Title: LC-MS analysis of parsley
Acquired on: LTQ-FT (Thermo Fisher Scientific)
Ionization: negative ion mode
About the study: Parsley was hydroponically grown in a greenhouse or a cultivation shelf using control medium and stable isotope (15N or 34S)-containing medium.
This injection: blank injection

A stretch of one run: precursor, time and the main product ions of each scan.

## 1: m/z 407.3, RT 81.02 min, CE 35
310.9	37
329.4	68
343.4	220
360.7	35
361.3	58
389.4	1000

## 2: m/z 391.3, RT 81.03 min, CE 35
327.3	243
329.5	59
345.2	1000
373.2	291

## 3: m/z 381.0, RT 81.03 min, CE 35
118.9	173
163.0	201
169.0	212
193.2	51
226.3	70
230.8	44
274.2	60
284.0	160
306.1	58
313.2	660
318.2	32
321.2	110
322.9	51
335.2	57
336.7	119
337.5	84
341.1	69
344.1	44
345.1	131
345.9	106
353.4	41
361.2	198
362.6	542
363.5	1000
381.4	92

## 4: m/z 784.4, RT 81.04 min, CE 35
454.2	1000
455.2	450
659.5	54
701.8	54
717.7	34
727.9	43
739.3	75
741.1	44
748.6	92
762.2	37
767.9	104
769.3	76
775.4	39
777.7	48

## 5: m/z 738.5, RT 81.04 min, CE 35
279.4	1000
391.4	51
433.6	39
454.3	40
474.0	39
476.1	105
502.5	81
631.3	68
675.0	57
720.6	48
722.8	214
723.5	156
738.3	92

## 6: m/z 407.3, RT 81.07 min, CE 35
311.0	49
329.4	104
343.4	263
361.2	109
389.3	1000

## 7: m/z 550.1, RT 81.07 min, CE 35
201.9	151
219.9	446
248.9	41
454.3	1000
487.2	46
504.2	56
512.4	48
514.3	426
532.9	81

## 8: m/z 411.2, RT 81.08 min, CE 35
241.1	67
243.5	55
247.2	75
281.3	145
289.0	70
297.0	96
304.9	102
320.7	60
325.8	53
326.8	69
339.4	1000
343.3	123
349.1	67
357.6	358
358.4	86
359.0	238
365.2	327
366.1	143
367.2	283
368.1	102
369.4	63
370.7	88
383.1	67
384.0	56
390.4	167
391.5	161
393.2	818
395.4	363

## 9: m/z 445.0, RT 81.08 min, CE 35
381.1	1000

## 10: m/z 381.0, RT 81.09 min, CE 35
119.1	529
167.5	69
168.9	239
181.1	217
196.1	36
212.4	36
231.0	242
254.8	79
265.2	34
267.1	51
277.1	70
294.9	41
301.1	41
304.7	87
308.4	51
313.1	101
319.3	137
320.2	64
321.1	89
323.0	53
333.4	71
337.1	250
341.1	92
345.2	80
352.7	68
361.0	281
362.2	632
363.2	1000

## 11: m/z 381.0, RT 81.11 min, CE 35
119.1	129
168.2	118
168.9	335
221.0	100
231.0	448
235.3	72
255.2	209
275.5	55
295.3	111
297.0	131
305.0	77
313.1	79
314.0	133
319.6	205
320.3	55
321.3	103
322.1	124
335.4	151
336.3	148
337.3	429
344.3	183
345.3	479
346.3	210
359.3	189
361.2	378
362.8	1000
363.4	469
381.1	91

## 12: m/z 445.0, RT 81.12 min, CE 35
381.1	1000

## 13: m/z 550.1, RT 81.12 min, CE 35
167.0	45
201.8	169
219.8	1000
271.0	52
330.9	38
428.6	34
433.9	37
454.3	944
482.8	119
503.7	63
504.4	83
505.7	96
509.1	77
514.4	313
522.3	65
532.4	132
533.1	77

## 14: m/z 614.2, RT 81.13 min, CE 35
270.2	118
311.9	45
339.5	126
373.6	98
388.1	150
442.4	166
443.5	107
444.2	218
478.5	354
483.3	49
500.0	39
512.1	42
524.1	31
533.7	270
567.4	481
570.4	1000
576.1	211
577.9	284
578.6	42
586.2	72
587.2	211
595.8	564
596.5	455
597.1	35
597.9	220
606.1	149

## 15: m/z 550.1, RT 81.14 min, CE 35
203.9	192
219.7	65
221.8	756
351.4	95
417.5	53
422.1	44
428.2	41
444.4	52
454.3	52
456.4	1000
471.4	33
501.3	123
506.1	82
507.4	327
508.3	64
511.2	45
514.3	264
516.1	663
522.5	43
533.7	170
535.0	148
537.6	182

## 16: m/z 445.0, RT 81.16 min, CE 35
381.1	1000

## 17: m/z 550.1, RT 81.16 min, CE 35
166.8	66
201.8	97
204.9	68
219.9	786
236.0	33
384.4	44
414.5	34
454.2	1000
467.4	78
476.4	51
492.1	84
503.7	102
504.3	67
506.3	142
512.4	56
514.1	300
530.2	33
531.2	44

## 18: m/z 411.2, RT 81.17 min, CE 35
179.8	46
185.0	79
281.3	67
283.5	31
299.2	77
301.2	35
311.1	122
312.4	44
315.2	85
328.2	41
330.8	60
331.5	45
332.4	43
339.2	1000
341.6	45
347.2	52
352.9	37
357.3	491
367.3	361
375.3	171
379.8	69
380.5	54
382.9	38
390.7	33
392.2	229
393.3	282
395.1	104

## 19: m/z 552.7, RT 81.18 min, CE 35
204.0	131
220.9	70
221.9	767
222.9	67
421.1	56
454.2	119
456.2	1000
457.2	137
471.6	36
480.4	79
506.5	63
507.2	91
508.4	71
514.2	102
515.7	231
516.4	110
517.5	39
522.4	39
534.3	160
535.6	97
537.2	85

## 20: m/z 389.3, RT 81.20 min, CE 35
171.0	36
173.0	33
205.1	56
342.8	37
343.4	59
353.2	30
371.3	1000
372.3	110
373.4	129
374.5	37

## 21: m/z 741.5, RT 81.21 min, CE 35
277.3	102
483.4	136
505.3	1000
605.2	50
723.2	70
726.5	54

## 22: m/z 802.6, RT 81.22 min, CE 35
458.4	48
471.2	37
534.0	41
566.9	38
727.7	69
742.6	1000
756.5	102
757.2	53
766.2	131
783.8	53
785.1	77
791.5	33

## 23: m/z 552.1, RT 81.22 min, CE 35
201.9	38
203.9	146
219.9	183
221.9	962
238.0	111
252.2	64
302.0	45
352.1	35
379.6	75
408.4	58
424.4	50
434.8	37
444.9	33
454.3	69
455.2	79
456.3	1000
478.4	46
506.0	72
507.4	164
514.3	85
516.4	214
530.2	118
534.0	363
534.8	85

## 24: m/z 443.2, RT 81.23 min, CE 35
163.9	76
185.1	85
199.1	96
212.9	147
278.5	132
293.0	117
295.4	88
327.5	75
335.3	233
337.2	151
351.3	87
353.5	538
371.0	124
375.1	59
381.2	96
383.7	59
387.5	611
388.4	158
389.3	195
397.4	406
399.3	69
406.8	226
407.6	85
415.6	62
425.1	1000
426.0	154
427.4	83
443.0	62

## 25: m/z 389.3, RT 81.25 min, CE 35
205.2	55
343.4	115
371.3	1000
372.3	76
373.3	160

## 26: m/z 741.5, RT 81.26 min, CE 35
277.2	90
483.5	45
505.4	1000
681.0	48
705.8	41
723.2	56

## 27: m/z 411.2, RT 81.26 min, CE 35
136.9	55
195.2	50
207.4	59
224.3	84
261.1	48
263.3	172
265.1	89
281.4	332
291.0	82
299.1	184
303.2	74
305.0	174
311.6	125
319.6	53
321.2	58
339.3	1000
343.0	444
357.4	469
364.9	108
367.3	434
368.0	452
369.4	104
375.3	60
379.4	108
392.3	198
393.3	792
395.4	822
396.4	91

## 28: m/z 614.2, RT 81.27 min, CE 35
251.3	181
263.9	56
281.9	30
282.9	30
348.2	157
353.9	72
355.6	250
398.4	59
431.9	53
498.8	98
501.1	112
505.6	91
517.3	91
546.0	120
552.0	170
568.3	277
569.3	325
570.7	290
577.2	136
577.9	62
586.5	75
595.0	59
595.7	261
596.7	261
605.5	192
609.3	81
614.6	1000

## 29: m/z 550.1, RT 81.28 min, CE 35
201.8	92
203.8	222
219.9	181
221.8	1000
227.0	57
383.1	58
394.6	38
422.4	70
456.3	956
467.7	68
478.3	31
479.4	94
490.1	54
493.4	31
494.9	46
497.1	53
508.6	253
509.4	43
514.4	174
516.2	177
533.4	92
534.3	77
535.1	61
536.9	89
543.0	159

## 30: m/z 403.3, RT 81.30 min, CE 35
341.4	429
359.2	1000
361.1	34
387.4	358

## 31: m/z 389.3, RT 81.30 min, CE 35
159.0	33
171.1	46
343.2	133
353.3	32
371.3	1000
372.3	138
373.4	180

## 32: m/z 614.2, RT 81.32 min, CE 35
261.8	277
342.6	100
369.3	136
388.6	134
410.2	104
454.1	381
473.4	556
481.4	118
507.1	217
508.8	379
512.5	472
523.5	210
525.4	336
526.4	232
535.8	126
546.2	315
562.6	511
567.9	1000
569.1	153
569.8	189
570.5	734
574.0	266
577.5	628
578.3	246
588.6	113
593.4	115
595.4	718
596.2	770

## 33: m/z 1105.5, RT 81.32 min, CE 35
727.6	70
794.2	150
894.4	84
953.7	218
991.9	553
1047.5	192
1066.1	92
1069.3	132
1083.5	227
1086.3	119
1087.3	934
1087.9	1000

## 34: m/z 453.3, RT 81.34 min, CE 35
407.4	1000
435.2	56

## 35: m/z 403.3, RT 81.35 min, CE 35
313.2	33
341.3	501
358.6	49
359.3	1000
361.0	36
369.4	66
387.4	335

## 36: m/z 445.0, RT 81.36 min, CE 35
381.1	415
382.1	1000
399.5	39
428.2	33

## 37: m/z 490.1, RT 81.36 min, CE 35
444.4	84
452.1	38
454.2	1000

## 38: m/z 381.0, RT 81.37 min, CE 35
119.0	215
169.0	76
169.8	78
177.2	51
181.2	61
220.1	258
230.8	76
232.1	150
265.2	208
269.3	57
277.2	201
279.2	86
292.6	38
297.5	116
308.3	72
313.4	173
317.0	119
319.4	124
320.3	129
333.5	39
337.5	226
338.3	125
339.4	35
354.3	78
361.0	82
363.2	769
364.0	1000
373.9	68

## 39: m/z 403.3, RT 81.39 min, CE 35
255.1	30
339.3	931
357.2	1000
359.2	75
367.4	75
371.3	60
385.3	281
387.4	117

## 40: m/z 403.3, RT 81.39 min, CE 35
341.3	490
359.3	1000
387.3	463

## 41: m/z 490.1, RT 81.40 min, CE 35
443.5	43
454.2	1000

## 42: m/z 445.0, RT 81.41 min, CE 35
381.0	554
382.1	1000
399.3	62
401.4	37

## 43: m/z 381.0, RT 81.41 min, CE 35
118.9	512
119.9	157
141.2	79
168.9	386
170.0	155
181.0	72
184.0	179
230.8	86
243.4	224
286.1	183
287.3	435
298.0	119
301.9	194
303.5	108
310.3	212
313.6	584
318.9	79
320.1	80
325.4	123
335.5	497
336.1	92
344.1	129
346.3	272
348.3	198
352.1	194
354.0	116
363.4	1000
364.2	707

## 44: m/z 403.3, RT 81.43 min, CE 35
307.3	81
335.1	31
339.3	810
357.1	1000
359.2	62
374.5	36
385.4	545
387.4	110
403.3	89

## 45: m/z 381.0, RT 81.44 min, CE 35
119.0	119
120.1	125
168.9	165
169.7	87
182.0	69
187.0	51
232.3	73
240.3	53
251.4	113
252.6	174
267.6	36
281.9	52
300.3	49
309.9	38
313.3	185
314.0	361
327.9	133
331.9	48
335.5	42
336.4	82
337.3	97
338.3	84
339.2	103
354.2	124
363.2	581
364.3	1000
365.3	156
381.3	64

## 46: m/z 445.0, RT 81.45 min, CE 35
381.1	242
382.1	1000

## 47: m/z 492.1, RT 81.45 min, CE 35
445.5	37
446.3	44
454.2	376
455.3	384
456.2	1000
473.8	30

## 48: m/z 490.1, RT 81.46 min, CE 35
444.3	39
452.4	31
454.3	1000

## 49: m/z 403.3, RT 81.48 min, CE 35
229.5	36
274.9	39
309.2	42
339.2	750
342.1	41
357.2	1000
359.0	82
371.0	47
384.7	145
385.4	152
387.4	112

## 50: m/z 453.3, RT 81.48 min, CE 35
407.3	1000
435.1	63

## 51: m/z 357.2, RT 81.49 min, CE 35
185.1	42
215.2	32
229.2	47
243.3	34
271.2	49
285.3	56
297.4	57
299.1	45
301.2	41
313.4	53
323.3	158
339.3	1000
341.3	118
